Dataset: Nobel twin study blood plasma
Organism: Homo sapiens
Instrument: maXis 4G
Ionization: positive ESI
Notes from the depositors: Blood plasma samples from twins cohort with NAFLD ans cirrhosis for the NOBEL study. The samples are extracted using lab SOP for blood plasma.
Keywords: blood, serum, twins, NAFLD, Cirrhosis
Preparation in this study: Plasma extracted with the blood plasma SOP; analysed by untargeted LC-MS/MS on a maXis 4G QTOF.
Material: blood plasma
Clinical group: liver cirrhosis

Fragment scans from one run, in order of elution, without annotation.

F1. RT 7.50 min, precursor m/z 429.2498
mz <- c(429.2503, 338.2064, 316.2227, 297.2107, 258.1808, 257.1779, 239.1658, 229.1428, 201.1126, 189.1134, 185.1315, 173.0820, 171.1038, 153.0899, 135.0767, 133.0461, 125.0954, 97.0992)
intensity <- c(100, 3, 3, 7, 8, 18, 6, 14, 4, 10, 3, 4, 6, 2, 3, 2, 9, 5)

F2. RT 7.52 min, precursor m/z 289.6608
mz <- c(286.1573, 277.1674, 270.1721, 261.1338, 257.0117, 256.0247, 240.1024, 231.1350, 222.9741, 206.9191, 184.0717, 166.0626, 158.0452, 135.1210, 130.9727, 125.0003, 111.0773, 104.1066)
intensity <- c(44, 40, 39, 43, 40, 38, 100, 39, 37, 39, 65, 74, 42, 46, 51, 45, 42, 97)

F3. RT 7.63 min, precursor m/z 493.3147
mz <- c(493.3150, 478.3298, 413.0742, 402.6879, 395.4758, 381.0960, 329.2029, 313.2721, 301.0501, 255.2139, 223.1633, 185.0764, 184.0736, 171.0646, 167.0681, 124.9998, 121.0999, 104.1077)
intensity <- c(100, 6, 2, 2, 2, 2, 2, 2, 2, 2, 2, 5, 48, 4, 2, 6, 2, 19)

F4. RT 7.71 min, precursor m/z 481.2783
mz <- c(481.2795, 479.2435, 479.1696, 478.3225, 457.7445, 437.1903, 375.2759, 355.2230, 346.2004, 242.9175, 237.1384, 193.1380, 184.0723, 172.1216, 124.9994, 104.1059, 86.0972, 81.0692)
intensity <- c(100, 1, 1, 2, 1, 3, 1, 1, 2, 1, 1, 1, 3, 1, 1, 3, 2, 1)

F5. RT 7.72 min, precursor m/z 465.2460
mz <- c(465.2468, 463.3064, 463.2288, 447.3495, 447.3076, 446.3042, 390.2849, 317.2124, 311.3197, 310.3104, 293.3026, 292.3015, 95.0858)
intensity <- c(100, 1, 1, 1, 1, 1, 1, 1, 1, 3, 2, 10, 1)

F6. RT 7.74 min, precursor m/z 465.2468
mz <- c(465.2463, 446.2969, 310.3135, 293.3044, 292.2998, 173.0202)
intensity <- c(100, 1, 2, 1, 3, 1)

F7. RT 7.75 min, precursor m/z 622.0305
mz <- c(622.0301, 620.3451, 540.0091, 501.7942, 476.0013, 415.9694, 413.9698, 351.9735, 336.9496, 331.9561, 269.9327, 267.9435, 247.9372, 232.9234, 227.9285, 206.9725, 184.0750, 104.1071)
intensity <- c(100, 3, 12, 3, 3, 3, 4, 3, 3, 7, 4, 3, 4, 4, 3, 7, 3, 5)

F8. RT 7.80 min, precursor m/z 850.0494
mz <- c(850.0440, 809.0034, 807.9980, 563.9651, 530.3781, 471.2825, 463.1828, 452.9324, 431.9587, 328.9721, 306.8432, 293.9921, 227.9268, 203.0057, 184.0725, 146.9808, 111.8649, 104.1072)
intensity <- c(23, 21, 100, 6, 7, 7, 6, 6, 6, 9, 6, 6, 9, 6, 12, 6, 6, 9)

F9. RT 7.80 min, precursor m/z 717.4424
mz <- c(700.4358, 699.4325, 681.4183, 513.3430, 511.3271, 444.2711, 443.2629, 428.2738, 427.2691, 425.2491, 257.1741, 255.1580, 239.1623, 187.0991, 171.1020, 169.0861, 125.0957, 123.0796)
intensity <- c(60, 100, 52, 32, 21, 20, 40, 18, 53, 26, 70, 90, 36, 22, 35, 23, 22, 45)

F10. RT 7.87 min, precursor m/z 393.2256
mz <- c(393.2225, 391.2696, 373.2840, 347.2998, 313.1623, 303.1691, 294.1622, 276.1413, 262.1458, 259.0113, 240.1075, 184.0730, 179.0007, 126.0384, 123.1143, 96.0910, 89.0576, 82.0259)
intensity <- c(100, 29, 14, 16, 19, 16, 14, 13, 17, 19, 14, 23, 13, 13, 13, 14, 19, 14)

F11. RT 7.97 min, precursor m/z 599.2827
mz <- c(597.3672, 597.2770, 428.0857, 342.3098, 341.3064, 319.1924, 314.1579, 313.1530, 299.1415, 269.1279, 241.1356, 239.1187, 184.0734, 177.0954, 159.1156, 154.9443, 104.1042, 97.1009)
intensity <- c(26, 14, 13, 37, 100, 12, 28, 96, 21, 12, 17, 14, 88, 11, 13, 11, 36, 11)

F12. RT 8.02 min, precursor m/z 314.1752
mz <- c(314.1746, 304.1072, 303.1078, 285.0956, 271.1355, 263.0821, 257.1711, 245.0675, 237.1085, 235.0491, 227.0629, 209.0482, 191.0401, 189.1129, 171.1023, 153.0213, 125.0976, 97.0996)
intensity <- c(100, 3, 5, 4, 11, 4, 5, 17, 3, 3, 11, 6, 3, 3, 6, 4, 5, 7)

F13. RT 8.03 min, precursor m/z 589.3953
mz <- c(573.3874, 572.3896, 571.3848, 514.3497, 513.3433, 486.3167, 485.3121, 427.2721, 343.2473, 316.2202, 315.2172, 257.1753, 239.1658, 229.1434, 189.1128, 171.1015, 153.0908, 125.0958)
intensity <- c(6, 37, 100, 7, 21, 7, 27, 10, 14, 12, 68, 27, 9, 18, 13, 33, 6, 16)

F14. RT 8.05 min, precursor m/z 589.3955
mz <- c(572.3886, 571.3852, 514.3472, 513.3444, 486.3208, 485.3112, 427.2686, 343.2494, 316.2217, 315.2175, 257.1748, 239.1650, 229.1440, 211.1322, 189.1124, 171.1015, 153.0916, 125.0959)
intensity <- c(28, 66, 6, 18, 7, 19, 9, 10, 17, 100, 17, 6, 22, 5, 16, 23, 6, 18)

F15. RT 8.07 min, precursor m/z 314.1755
mz <- c(314.1754, 285.1572, 273.1012, 271.1400, 263.0806, 257.1796, 251.1215, 245.0720, 231.0952, 229.1416, 228.0639, 227.0597, 214.1061, 209.0480, 189.0475, 171.1017, 171.0332, 154.0282)
intensity <- c(100, 6, 4, 8, 27, 4, 11, 12, 5, 5, 8, 23, 4, 8, 5, 5, 7, 4)

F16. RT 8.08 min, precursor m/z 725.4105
mz <- c(725.4078, 723.2745, 703.7835, 680.1299, 666.4797, 612.3846, 611.3796, 538.3127, 538.2783, 537.3047, 499.2899, 479.2676, 439.2240, 257.1755, 229.1427, 184.0739, 164.9940, 140.0706)
intensity <- c(100, 4, 3, 3, 3, 5, 8, 5, 4, 6, 3, 6, 7, 3, 5, 25, 3, 4)

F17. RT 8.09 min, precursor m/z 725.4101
mz <- c(725.4083, 723.3822, 659.9407, 611.3732, 525.2986, 497.2693, 487.2782, 483.2298, 479.2699, 439.2500, 439.2241, 413.1640, 229.1447, 227.0731, 184.0743, 175.1029, 155.0828, 86.0954)
intensity <- c(100, 3, 3, 8, 3, 5, 5, 4, 6, 5, 5, 4, 5, 3, 41, 3, 3, 5)

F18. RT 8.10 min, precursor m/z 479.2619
mz <- c(479.2622, 465.3161, 464.3178, 421.2716, 342.3106, 341.3056, 310.3132)
intensity <- c(100, 1, 4, 2, 3, 12, 1)

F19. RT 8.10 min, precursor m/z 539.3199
mz <- c(539.3190, 537.3375, 536.3375, 526.3811, 507.4977, 501.4050, 498.4919, 481.2795, 480.2633, 479.2636, 466.2841, 310.9135, 233.1606, 222.0926, 213.1720, 184.0762, 176.9906, 171.1031)
intensity <- c(100, 11, 2, 1, 4, 1, 2, 1, 1, 2, 1, 1, 1, 1, 1, 2, 1, 1)

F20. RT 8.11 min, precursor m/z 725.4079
mz <- c(725.4070, 703.3936, 697.3490, 611.3647, 537.2893, 527.2880, 497.2663, 411.2000, 347.1706, 338.2817, 302.8921, 277.0981, 269.1370, 255.9984, 185.0734, 184.0733, 138.0522, 124.9996)
intensity <- c(100, 6, 6, 5, 5, 5, 9, 7, 5, 10, 5, 5, 6, 5, 5, 51, 5, 7)

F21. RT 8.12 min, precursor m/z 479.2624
mz <- c(479.2622, 477.3150, 465.3195, 464.3144, 421.2702, 342.3077, 341.3068, 310.3124, 216.0660, 198.0511, 155.0096)
intensity <- c(100, 1, 1, 6, 1, 4, 20, 3, 1, 1, 1)

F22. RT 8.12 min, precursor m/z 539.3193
mz <- c(539.3190, 537.3400, 536.3702, 507.5043, 498.6907, 498.4857, 481.2940, 479.2624, 451.2702, 337.2099, 298.1747, 297.1586, 287.1400, 259.1732, 243.1580, 225.1137, 184.0745, 89.0605)
intensity <- c(100, 23, 1, 3, 1, 2, 1, 1, 1, 1, 1, 2, 1, 1, 1, 1, 1, 1)

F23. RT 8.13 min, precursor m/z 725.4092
mz <- c(725.4100, 667.3884, 631.0629, 589.3572, 558.3610, 511.2825, 498.2797, 497.2710, 411.2041, 364.2141, 344.1271, 337.2713, 321.2106, 278.1421, 199.9898, 193.1310, 184.0733, 87.0471)
intensity <- c(100, 5, 5, 5, 4, 7, 6, 5, 5, 4, 4, 5, 5, 5, 5, 4, 46, 5)

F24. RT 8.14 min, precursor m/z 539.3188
mz <- c(539.3205, 537.3409, 537.2620, 519.3771, 507.5071, 501.3988, 481.2742, 480.2769, 479.2610, 363.2878, 337.1956, 315.2220, 297.1694, 246.9198, 243.1523, 226.1074, 225.1106, 104.1075)
intensity <- c(100, 16, 1, 1, 3, 1, 2, 1, 3, 1, 3, 1, 5, 1, 2, 1, 2, 1)

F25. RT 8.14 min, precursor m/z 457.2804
mz <- c(457.2795, 401.1079, 399.2536, 381.2327, 277.1476, 257.1774, 229.1459, 189.1137, 184.1032, 171.1043, 161.0807, 153.0919, 143.1127, 143.0730, 125.0979, 125.0596, 97.0984, 93.0715)
intensity <- c(100, 2, 2, 3, 2, 7, 11, 4, 3, 6, 2, 7, 3, 9, 3, 8, 3, 2)

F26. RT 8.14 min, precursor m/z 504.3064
mz <- c(504.3036, 501.3206, 501.2971, 489.3614, 483.3319, 462.2680, 461.2622, 453.2443, 446.3074, 443.2539, 431.3318, 367.3172, 325.2117, 313.2366, 297.1725, 277.2233, 182.1086, 117.0706)
intensity <- c(100, 11, 12, 8, 16, 11, 49, 8, 8, 10, 9, 14, 11, 17, 8, 10, 8, 13)

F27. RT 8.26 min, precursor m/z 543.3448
mz <- c(543.3470, 541.3752, 541.2411, 540.3522, 524.3711, 507.5039, 506.3657, 498.4693, 488.2856, 487.2791, 380.1337, 342.3074, 341.3052, 192.9593, 184.0666, 146.9813, 104.1073, 86.0978)
intensity <- c(36, 4, 7, 11, 4, 5, 4, 4, 21, 100, 5, 6, 17, 4, 6, 18, 85, 5)

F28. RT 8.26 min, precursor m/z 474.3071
mz <- c(459.2893, 458.2850, 457.2786, 457.2232, 428.7759, 424.7794, 343.2523, 325.2393, 257.1734, 221.1530, 201.1113, 189.1120, 171.1033)
intensity <- c(5, 45, 100, 9, 3, 4, 6, 3, 25, 7, 6, 7, 11)

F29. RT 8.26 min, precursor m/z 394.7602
mz <- c(392.2785, 364.1338, 357.3021, 323.2225, 307.8631, 299.6741, 291.1683, 283.1641, 282.1741, 277.1888, 265.1913, 261.1541, 233.1165, 225.1083, 212.9793, 200.9705, 192.9608, 169.9285)
intensity <- c(33, 37, 21, 32, 21, 100, 96, 32, 48, 22, 21, 29, 25, 22, 21, 24, 20, 22)

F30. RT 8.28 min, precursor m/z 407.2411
mz <- c(407.2423, 405.2617, 388.1927, 371.1626, 371.0371, 367.8822, 349.2191, 266.0786, 265.9151, 245.1281, 235.0992, 202.1043, 184.0740, 167.1074, 123.1147, 113.0956, 111.1159, 89.0606)
intensity <- c(100, 17, 7, 6, 6, 8, 6, 7, 6, 9, 8, 6, 18, 10, 6, 6, 6, 6)

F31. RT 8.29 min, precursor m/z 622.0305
mz <- c(622.0302, 619.3376, 558.0187, 540.0043, 477.9901, 476.0062, 455.9854, 411.9888, 331.9547, 311.9492, 289.9431, 270.9211, 261.9102, 247.9286, 229.9172, 214.7907, 184.0737, 136.0645)
intensity <- c(100, 3, 7, 12, 6, 3, 3, 3, 3, 4, 7, 4, 3, 4, 3, 4, 10, 3)

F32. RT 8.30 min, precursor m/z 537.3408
mz <- c(537.3396, 535.3507, 534.3401, 534.1841, 502.3451, 498.5034, 490.8143, 478.3351, 429.7168, 424.4875, 395.4807, 271.1808, 266.2138, 253.1074, 176.1198, 162.9539, 137.1343, 123.0828)
intensity <- c(70, 29, 100, 5, 4, 7, 7, 5, 5, 5, 7, 4, 4, 4, 5, 5, 5, 6)

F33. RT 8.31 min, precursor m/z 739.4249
mz <- c(739.4233, 737.4054, 691.2173, 684.3742, 667.3397, 558.1317, 524.4008, 513.3030, 512.2945, 511.2917, 453.2387, 229.1500, 201.1517, 186.0767, 185.0806, 184.0725, 166.0625, 104.1094)
intensity <- c(100, 7, 2, 2, 2, 2, 2, 2, 3, 7, 2, 3, 2, 2, 6, 38, 3, 3)

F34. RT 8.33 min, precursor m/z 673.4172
mz <- c(656.4026, 655.4031, 487.3251, 486.3160, 485.3196, 427.2724, 399.2465, 258.1822, 257.1762, 239.1640, 229.1450, 189.1130, 185.0773, 184.0758, 171.1033, 153.0907, 125.0953, 125.0006)
intensity <- c(21, 39, 7, 11, 28, 24, 17, 14, 18, 11, 100, 22, 7, 38, 20, 6, 10, 7)

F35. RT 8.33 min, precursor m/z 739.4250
mz <- c(739.4243, 735.5809, 715.1249, 707.2122, 512.3015, 511.2912, 425.2033, 367.1788, 364.2690, 295.2314, 291.1657, 287.1845, 283.1576, 229.1428, 185.0663, 184.0737, 135.0890, 125.0960)
intensity <- c(100, 3, 2, 2, 4, 7, 3, 3, 2, 2, 2, 4, 3, 4, 2, 33, 3, 3)

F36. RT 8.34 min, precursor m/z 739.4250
mz <- c(739.4250, 737.3840, 736.5716, 631.2509, 625.3969, 551.3148, 525.2974, 511.2977, 493.2741, 425.2092, 419.7492, 385.1667, 331.1395, 247.2418, 184.0730, 178.8235, 125.0968, 125.0002)
intensity <- c(100, 3, 3, 2, 3, 3, 4, 7, 3, 3, 3, 2, 3, 3, 32, 3, 3, 5)

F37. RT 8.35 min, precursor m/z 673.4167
mz <- c(655.3893, 485.3109, 457.2896, 428.2804, 427.2661, 413.2121, 403.2213, 281.1054, 259.1522, 257.1751, 239.1675, 229.1429, 184.0732, 171.0990, 135.1155, 126.1007, 125.0919, 124.9945)
intensity <- c(31, 13, 12, 27, 13, 16, 14, 17, 21, 35, 15, 56, 100, 17, 12, 23, 17, 15)

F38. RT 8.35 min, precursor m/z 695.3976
mz <- c(695.4016, 693.3866, 643.1164, 603.2288, 526.4924, 513.3354, 413.2596, 364.2653, 325.2415, 285.1517, 257.1716, 235.1694, 229.1447, 215.0581, 205.1933, 184.0756, 153.1331, 104.1086)
intensity <- c(100, 21, 10, 9, 11, 10, 15, 11, 10, 10, 18, 11, 17, 10, 9, 40, 9, 10)

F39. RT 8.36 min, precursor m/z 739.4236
mz <- c(739.4281, 737.4084, 736.0974, 735.6068, 685.4372, 676.1195, 625.3152, 551.3240, 511.2874, 467.2713, 425.2117, 371.2653, 264.8790, 185.0771, 184.0753, 180.9570, 139.0755, 125.0006)
intensity <- c(100, 3, 2, 2, 2, 2, 2, 4, 7, 2, 5, 2, 2, 4, 26, 2, 2, 3)

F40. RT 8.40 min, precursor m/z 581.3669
mz <- c(581.3652, 579.4160, 579.3411, 578.3911, 510.2522, 478.3412, 470.2816, 460.8399, 371.2421, 311.2180, 297.1245, 257.1712, 239.1612, 239.1227, 225.1013, 223.1261, 209.1044, 153.1006)
intensity <- c(100, 2, 1, 1, 1, 1, 1, 1, 1, 1, 1, 1, 1, 1, 1, 1, 1, 1)

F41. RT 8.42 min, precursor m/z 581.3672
mz <- c(581.3672, 579.4136, 579.3456, 578.2354, 527.3741, 510.7502, 504.3922, 499.3272, 483.7939, 393.2656, 371.2794, 299.1445, 297.1293, 271.1807, 243.1594, 221.1570, 184.0783, 135.1209)
intensity <- c(100, 2, 1, 1, 2, 1, 1, 3, 2, 1, 1, 1, 2, 2, 2, 1, 2, 2)

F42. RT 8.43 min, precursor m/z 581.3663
mz <- c(581.3668, 579.4080, 579.3514, 579.3061, 527.3630, 502.3795, 499.3436, 495.2928, 444.1893, 422.2831, 379.2574, 378.7001, 319.1869, 184.0716, 163.0804, 149.1060, 133.0890, 123.1189)
intensity <- c(100, 1, 2, 2, 2, 1, 1, 1, 1, 1, 1, 1, 1, 1, 1, 1, 1, 1)

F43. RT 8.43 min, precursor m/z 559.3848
mz <- c(559.3821, 556.3506, 542.3795, 541.3745, 541.3071, 456.3015, 455.3047, 371.2839, 285.2075, 258.1730, 257.1782, 239.1685, 217.1423, 189.1155, 181.1250, 171.0999, 135.1160, 125.0991)
intensity <- c(11, 8, 37, 100, 7, 8, 33, 16, 32, 8, 48, 14, 14, 10, 8, 16, 15, 12)

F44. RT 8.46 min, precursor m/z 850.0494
mz <- c(850.0509, 815.4894, 808.9971, 808.0001, 675.9780, 563.9587, 545.9832, 532.3792, 504.3398, 319.9390, 317.9344, 295.1710, 250.9247, 245.9336, 208.0764, 201.1323, 185.0773, 184.0743)
intensity <- c(12, 7, 12, 100, 5, 5, 5, 6, 7, 5, 5, 5, 5, 8, 5, 5, 8, 21)

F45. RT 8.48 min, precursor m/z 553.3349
mz <- c(553.3374, 551.3893, 551.3203, 550.3827, 550.3143, 537.9965, 527.9896, 509.9839, 506.3513, 498.4900, 493.2959, 433.4010, 408.7816, 349.2021, 185.0777, 184.0725, 105.1126, 104.1061)
intensity <- c(100, 10, 7, 25, 4, 4, 5, 3, 4, 6, 3, 3, 4, 3, 6, 31, 4, 16)

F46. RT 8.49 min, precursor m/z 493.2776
mz <- c(493.2769, 491.3448, 476.3754, 474.3688, 473.3646, 456.3548, 455.3510, 437.3429, 379.2874, 378.2672, 377.2663, 343.2668, 341.2481, 331.2661, 325.2516, 249.1863, 145.1007, 135.1145)
intensity <- c(100, 1, 1, 6, 13, 1, 4, 2, 2, 1, 2, 2, 1, 1, 1, 2, 1, 1)

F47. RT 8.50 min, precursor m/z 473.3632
mz <- c(471.2965, 437.3401, 365.2666, 331.2666, 257.1785, 239.1664, 229.1520, 217.1230, 215.1301, 189.1135, 184.0779, 157.0918, 139.0769, 129.0553, 125.0953, 107.0842, 97.1019, 95.0849)
intensity <- c(100, 5, 5, 4, 17, 5, 4, 4, 6, 12, 4, 4, 4, 5, 7, 4, 4, 6)

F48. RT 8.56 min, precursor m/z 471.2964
mz <- c(471.2976, 433.1198, 385.2169, 275.1727, 258.1773, 257.1758, 243.1618, 239.1654, 233.1687, 215.1313, 189.1126, 179.1079, 171.1017, 129.0560, 125.0946, 111.0451, 109.1040, 80.9482)
intensity <- c(100, 2, 2, 2, 2, 11, 2, 2, 3, 2, 4, 2, 7, 5, 3, 2, 3, 2)

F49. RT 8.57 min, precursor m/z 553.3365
mz <- c(553.3353, 551.3797, 550.3843, 538.4973, 537.5027, 537.0054, 527.9919, 503.3354, 495.2827, 433.3702, 311.1846, 297.1633, 257.1690, 184.0750, 149.1349, 125.0002, 119.0862, 104.1054)
intensity <- c(100, 13, 13, 7, 7, 7, 8, 7, 8, 7, 8, 10, 9, 23, 8, 11, 6, 8)

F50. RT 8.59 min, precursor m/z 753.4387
mz <- c(753.4442, 751.5543, 751.4250, 750.5663, 467.2699, 184.0739, 171.1003, 124.9997, 111.1183, 86.0967)
intensity <- c(74, 3, 4, 4, 4, 100, 5, 14, 5, 3)

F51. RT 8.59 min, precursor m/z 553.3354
mz <- c(553.3354, 551.3860, 551.3590, 550.3853, 537.0100, 536.3882, 533.3740, 527.9997, 519.5067, 498.7054, 471.9886, 414.8731, 353.1882, 297.1568, 277.2198, 251.1998, 240.1320, 184.0737)
intensity <- c(100, 14, 11, 8, 8, 5, 5, 15, 8, 5, 7, 6, 5, 5, 5, 6, 5, 20)

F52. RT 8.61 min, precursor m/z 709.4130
mz <- c(709.4123, 707.4850, 706.5911, 689.2249, 673.8918, 543.3607, 481.2712, 467.2649, 339.2085, 257.1762, 223.1027, 211.1338, 207.1404, 186.0829, 185.0789, 184.0740, 171.1043, 153.0907)
intensity <- c(91, 8, 15, 5, 5, 5, 6, 6, 5, 5, 5, 8, 5, 9, 9, 100, 10, 6)

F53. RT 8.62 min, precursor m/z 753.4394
mz <- c(753.4410, 751.5745, 751.4886, 751.4181, 565.3325, 525.3046, 508.2968, 507.2932, 468.2626, 467.2663, 439.2294, 229.1469, 184.0742, 166.0655, 125.0985, 125.0014)
intensity <- c(100, 1, 1, 2, 2, 6, 1, 4, 2, 4, 1, 1, 25, 1, 2, 2)

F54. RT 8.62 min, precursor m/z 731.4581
mz <- c(729.5955, 715.4524, 714.4565, 713.4475, 543.3527, 485.3112, 457.2823, 427.2635, 399.2400, 315.2195, 287.1861, 229.1426, 189.1136, 185.0785, 184.0741, 171.1013, 153.0917, 125.0957)
intensity <- c(13, 4, 14, 21, 4, 8, 12, 4, 5, 4, 7, 24, 7, 8, 100, 5, 4, 11)

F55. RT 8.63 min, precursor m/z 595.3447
mz <- c(595.3460, 581.2322, 566.9782, 553.3419, 479.9260, 455.2887, 435.0959, 414.7346, 407.2752, 398.2976, 372.7741, 367.0186, 349.2049, 297.1783, 296.8060, 243.1805, 163.9499, 135.1194)
intensity <- c(100, 8, 7, 6, 6, 7, 6, 9, 8, 10, 7, 6, 8, 8, 7, 7, 10, 8)

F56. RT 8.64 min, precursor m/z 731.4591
mz <- c(729.5931, 714.4492, 713.4492, 655.4056, 544.3524, 485.3062, 457.2772, 343.2502, 315.2148, 287.1870, 257.1723, 229.1444, 189.1133, 185.0777, 184.0747, 171.1015, 153.0897, 125.0950)
intensity <- c(9, 14, 24, 7, 4, 13, 5, 4, 11, 16, 9, 37, 7, 6, 100, 11, 7, 6)

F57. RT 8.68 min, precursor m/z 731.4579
mz <- c(729.5911, 714.4509, 713.4405, 485.3123, 457.2846, 399.2402, 315.2168, 257.1815, 229.1439, 184.0735, 171.0998, 153.0905, 124.9981)
intensity <- c(15, 4, 12, 4, 8, 3, 11, 7, 8, 100, 3, 5, 8)

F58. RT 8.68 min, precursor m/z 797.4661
mz <- c(797.4635, 795.4495, 794.6037, 739.4072, 739.2786, 635.8542, 565.3392, 564.3795, 523.2787, 516.3338, 511.2828, 484.2630, 483.2501, 187.0554, 185.0772, 184.0728, 146.9869, 125.0018)
intensity <- c(100, 6, 8, 4, 3, 3, 3, 3, 3, 3, 12, 4, 10, 3, 3, 32, 4, 3)

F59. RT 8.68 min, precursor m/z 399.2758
mz <- c(399.2757, 397.2408, 390.2796, 381.2593, 357.2311, 339.2176, 313.2063, 295.1965, 257.1721, 204.0368, 189.1116, 184.0745, 171.1045, 153.0880, 135.0809, 125.0961, 97.1014, 86.0986)
intensity <- c(100, 5, 5, 6, 10, 13, 8, 5, 9, 5, 13, 6, 6, 8, 4, 19, 10, 7)

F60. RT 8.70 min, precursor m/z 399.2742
mz <- c(399.2748, 372.2396, 357.2778, 357.2352, 342.2167, 339.2261, 331.8897, 331.2102, 321.2070, 277.1831, 239.1614, 209.1199, 189.1111, 171.1032, 163.0153, 153.0900, 135.0783, 97.1047)
intensity <- c(100, 4, 4, 5, 4, 23, 6, 5, 5, 5, 7, 5, 15, 14, 7, 8, 6, 5)
